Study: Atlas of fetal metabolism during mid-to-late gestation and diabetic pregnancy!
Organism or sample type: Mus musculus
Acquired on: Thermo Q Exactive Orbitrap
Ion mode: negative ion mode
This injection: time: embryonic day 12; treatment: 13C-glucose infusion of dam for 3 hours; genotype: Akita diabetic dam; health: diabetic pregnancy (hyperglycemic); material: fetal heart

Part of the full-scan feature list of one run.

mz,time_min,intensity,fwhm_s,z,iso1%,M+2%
178.914,14.37,2.4e4,31,-,-,-
438.815,14.37,2.3e4,24,-,-,-
380.819,14.37,2.2e4,28,-,-,-
551.927,14.37,2.2e4,28,-,-,-
320.861,14.37,1.8e4,24,-,-,-
356.804,14.37,1.7e4,21,-,-,-
360.825,14.37,1.7e4,28,-,-,-
460.798,14.37,1.5e4,28,-,-,-
529.944,14.37,1.5e4,24,-,-,-
103.919,14.37,1.3e4,86,-,-,-
378.785,14.37,1.3e4,17,-,-,-
197.894,14.37,1.2e4,17,-,-,-
242.913,14.37,1.1e4,267,-,-,-
356.813,14.37,9.7e3,17,-,-,-
182.982,14.42,1.5e4,28,-,-,-
330.038,14.42,9.4e3,277,-,-,-
229.888,14.42,9.1e3,31,-,-,-
182.995,14.48,2.8e4,100,-,-,-
106.942,14.48,1.8e4,90,-,-,-
182.942,14.48,1.1e4,128,-,-,-
154.946,14.48,8.8e3,107,-,-,-
216.915,14.48,7.9e3,28,-,-,-
123.901,14.54,9.7e3,284,-,-,-
182.935,14.60,8.8e4,55,-,-,-
242.977,14.60,4.2e4,21,-,-,-
105.934,14.60,2.4e4,267,-,-,-
166.060,14.65,1.0e4,90,-,-,-
174.940,14.71,8.7e3,178,-,-,-
166.078,14.77,9.6e3,14,-,-,-
420.792,14.77,9.5e3,21,-,-,-
187.060,14.77,8.3e3,181,-,-,-
236.920,14.77,8.3e3,34,-,-,-
398.823,14.83,1.1e5,24,-,-,-
209.892,14.83,2.6e4,28,-,-,-
420.805,14.83,2.4e4,24,-,-,-
198.908,14.83,2.2e4,24,-,-,-
174.917,14.83,1.3e4,287,-,-,-
442.787,14.83,1.3e4,21,-,-,-
182.956,14.88,6.9e4,216,-,-,-
184.951,14.88,2.0e4,97,-,-,-
176.941,15.00,4.0e4,271,-,-,-
136.948,15.05,2.6e4,284,-,-,-
182.998,15.05,2.6e4,104,-,-,-
76.990,15.05,9.5e3,304,-,-,-
178.071,15.05,7.9e3,182,-,-,-
192.918,15.11,3.7e4,267,-,-,-
142.086,15.11,1.0e4,444,-,-,-
99.970,15.11,8.4e3,202,-,-,-
183.030,15.17,3.7e4,31,-,-,-
258.004,15.17,3.6e4,20,-,-,-
258.891,15.17,2.4e4,278,-,-,-
297.152,15.17,1.4e4,457,-,-,-
209.089,15.17,1.1e4,438,-,-,-
258.999,15.17,9.5e3,17,-,-,-
184.932,15.23,2.7e4,79,-,-,-
166.030,15.23,1.5e4,278,-,-,-
173.956,15.29,9.9e3,213,-,-,-
182.990,15.34,7.1e4,105,-,-,-
182.930,15.34,4.3e4,134,-,-,-
307.994,15.34,2.2e4,264,-,-,-
175.932,15.34,1.5e4,31,-,-,-
347.987,15.34,1.2e4,278,-,-,-
206.046,15.40,1.3e5,437,-,-,-
377.141,15.40,1.5e4,260,-,-,-
141.965,15.40,1.3e4,277,-,-,-
478.789,15.40,1.3e4,31,-,-,-
330.913,15.40,1.1e4,175,-,-,-
224.947,15.40,1.0e4,198,-,-,-
172.975,15.40,1.0e4,257,-,-,-
182.937,15.46,8.1e4,31,-,-,-
184.989,15.46,2.1e4,31,-,-,-
166.078,15.46,1.2e4,27,-,-,-
111.044,15.46,8.2e3,280,-,-,-
83.993,15.46,8.1e3,304,-,-,-
166.076,15.51,1.4e4,129,-,-,-
248.079,15.51,8.8e3,106,-,-,-
290.016,15.57,1.8e4,254,-,-,-
266.037,15.57,1.4e4,264,-,-,-
240.889,15.57,1.1e4,308,-,-,-
166.060,15.57,1.1e4,51,-,-,-
184.994,15.57,9.1e3,58,-,-,-
505.987,15.62,8.1e3,64,-,-,-
182.897,15.68,4.6e4,31,-,-,-
184.953,15.68,1.8e4,20,-,-,-
182.943,15.68,1.5e4,24,-,-,-
172.916,15.68,1.5e4,274,-,-,-
214.933,15.68,1.5e4,233,-,-,-
165.996,15.68,9.0e3,44,-,-,-
371.964,15.74,1.5e4,215,-,-,-
172.097,15.74,1.1e4,471,-,-,-
120.044,15.74,8.2e3,291,-,-,-
156.938,15.74,8.1e3,250,-,-,-
250.036,15.80,1.1e5,434,-,-,-
184.987,15.80,2.6e4,34,-,-,-
194.939,15.80,8.4e3,189,-,-,-
240.022,15.85,1.5e4,264,-,-,-
251.946,15.85,1.4e4,188,-,-,-
144.110,15.85,8.3e3,351,-,-,-
284.048,15.91,1.5e4,260,-,-,-
355.097,15.91,1.2e4,284,-,-,-
330.008,15.91,9.2e3,181,-,-,-
182.981,15.96,1.9e4,71,-,-,-
132.983,15.96,1.3e4,254,-,-,-
447.995,15.96,1.1e4,157,-,-,-
182.991,16.02,7.1e4,13,-,-,-
167.052,16.13,1.2e4,423,-,-,-
166.060,16.13,1.1e4,41,-,-,-
415.991,16.13,9.7e3,198,-,-,-
183.030,16.19,3.1e4,24,-,-,-
148.960,16.19,2.4e4,257,-,-,-
234.925,16.19,1.5e4,233,-,-,-
312.913,16.19,1.1e4,196,-,-,-
328.924,16.25,4.2e4,184,-,-,-
354.877,16.25,2.1e4,164,-,-,-
184.937,16.25,1.8e4,112,-,-,-
115.050,16.25,9.4e3,434,-,-,-
166.047,16.25,8.5e3,106,-,-,-
156.947,16.30,2.2e4,237,-,-,-
266.010,16.30,1.1e4,260,-,-,-
388.028,16.30,1.1e4,174,-,-,-
350.019,16.30,9.4e3,240,-,-,-
292.916,16.30,8.0e3,109,-,-,-
134.960,16.36,4.1e4,448,-,-,-
305.993,16.36,2.6e4,257,-,-,-
123.945,16.36,2.0e4,20,-,-,-
280.905,16.36,2.0e4,243,-,-,-
158.975,16.36,1.9e4,281,-,-,-
134.972,16.36,1.4e4,218,-,-,-
366.046,16.36,1.0e4,147,-,-,-
140.964,16.42,1.0e5,287,-,-,-
268.070,16.42,3.2e4,264,-,-,-
190.918,16.42,1.6e4,240,-,-,-
354.041,16.42,1.4e4,188,-,-,-
356.866,16.42,1.1e4,205,-,-,-
334.042,16.42,8.6e3,229,-,-,-
172.969,16.47,1.5e5,205,-,-,-
148.060,16.47,1.2e4,447,-,-,-
406.901,16.47,1.2e4,191,-,-,-
166.060,16.47,1.1e4,31,-,-,-
198.948,16.47,1.1e4,143,-,-,-
332.896,16.47,1.0e4,119,-,-,-
184.951,16.53,2.0e4,126,-,-,-
143.011,16.53,1.0e4,478,-,-,-
329.924,16.53,9.1e3,99,-,-,-
173.969,16.53,8.5e3,143,-,-,-
165.942,16.59,1.8e4,284,-,-,-
234.932,16.59,1.6e4,198,-,-,-
238.948,16.59,9.3e3,198,-,-,-
183.028,16.65,3.9e4,31,-,-,-
154.958,16.65,3.5e4,202,-,-,-
182.899,16.65,2.1e4,34,-,-,-
196.940,16.65,1.6e4,230,-,-,-
274.918,16.65,1.2e4,191,-,-,-
256.104,16.65,1.0e4,27,-,-,-
182.942,16.65,8.6e3,31,-,-,-
296.881,16.70,1.5e4,174,-,-,-
97.039,16.70,8.6e3,99,-,-,-
288.894,16.76,1.3e4,198,-,-,-
207.988,16.76,1.0e4,14,-,-,-
336.867,16.76,9.8e3,188,-,-,-
314.885,16.82,2.4e4,167,-,-,-
194.963,16.82,1.6e4,140,-,-,-
212.949,16.82,1.2e4,202,-,-,-
167.053,16.82,1.1e4,85,-,-,-
238.890,16.87,1.9e4,44,-,-,-
254.931,16.87,1.6e4,160,-,-,-
118.008,16.87,1.2e4,229,-,-,-
251.039,16.87,8.9e3,277,-,-,-
184.988,16.93,2.6e4,17,-,-,-
256.890,16.93,1.8e4,257,-,-,-
192.974,16.93,1.8e4,146,-,-,-
252.943,16.93,1.5e4,174,-,-,-
151.039,16.93,1.4e4,478,-,-,-
268.919,16.93,1.1e4,150,-,-,-
166.060,16.93,1.1e4,61,-,-,-
90.970,16.99,1.8e5,461,-,-,-
250.947,16.99,1.1e5,198,-,-,-
74.992,16.99,4.7e4,441,-,-,-
168.960,16.99,3.9e4,198,-,-,-
114.950,16.99,2.4e4,325,-,-,-
152.982,16.99,2.1e4,160,-,-,-
232.949,16.99,1.3e4,160,-,-,-
240.143,16.99,1.1e4,447,-,-,-
154.971,17.04,3.0e4,129,-,-,-
188.953,17.04,1.5e4,223,-,-,-
255.918,17.04,9.8e3,181,-,-,-
182.935,17.10,7.9e4,14,-,-,-
288.070,17.10,2.4e4,205,-,-,-
168.057,17.10,1.0e4,410,-,-,-
328.887,17.10,9.0e3,75,-,-,-
156.942,17.16,1.9e5,291,-,-,-
254.918,17.16,7.9e4,195,-,-,-
327.984,17.16,1.1e4,253,-,-,-
440.006,17.16,9.1e3,177,-,-,-
142.962,17.21,1.5e4,271,-,-,-
299.863,17.21,1.3e4,24,-,-,-
346.876,17.21,1.2e4,195,-,-,-
166.078,17.21,1.2e4,20,-,-,-
160.909,17.21,8.1e3,14,-,-,-
163.060,17.21,8.1e3,219,-,-,-
